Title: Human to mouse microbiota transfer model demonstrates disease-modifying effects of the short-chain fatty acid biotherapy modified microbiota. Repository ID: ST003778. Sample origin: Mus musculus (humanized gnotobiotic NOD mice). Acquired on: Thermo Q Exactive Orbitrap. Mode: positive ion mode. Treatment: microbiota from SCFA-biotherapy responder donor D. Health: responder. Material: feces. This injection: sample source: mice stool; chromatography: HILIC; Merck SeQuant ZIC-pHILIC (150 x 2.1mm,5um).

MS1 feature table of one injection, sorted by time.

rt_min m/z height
7.74 200.1120 1.0e6
7.75 506.2795 4.6e6
7.75 255.1342 4.6e6
7.75 216.1236 3.9e6
7.75 266.1025 3.8e6
7.75 287.0556 3.6e6
7.75 231.1342 3.3e6
7.75 339.1069 2.7e6
7.75 98.0602 2.2e6
7.75 224.1130 2.0e6
7.75 408.3112 1.7e6
7.75 330.1178 1.5e6
7.75 368.1468 1.3e6
7.77 214.1192 2.1e6
7.77 248.1497 2.0e6
7.77 385.2135 1.7e6
7.77 344.1330 1.3e6
7.77 467.2881 1.1e6
7.78 190.1444 4.0e6
7.78 290.1026 3.5e6
7.78 365.1437 2.0e6
7.78 255.1068 1.3e6
7.78 642.3362 1.2e6
7.78 338.1720 1.1e6
7.78 207.0866 1.1e6
7.80 226.0716 5.0e6
7.80 259.1122 1.8e6
7.80 147.0768 1.5e6
7.80 331.1502 1.5e6
7.80 332.1341 1.2e6
7.80 125.0712 1.1e6
7.80 149.0712 1.1e6
7.81 320.1263 1.6e6
7.81 244.2640 1.4e6
7.81 208.0609 1.2e6
7.81 312.1928 1.2e6
7.81 383.2189 1.1e6
7.81 201.0764 1.0e6
7.83 493.1409 1.9e6
7.83 276.1230 1.6e6
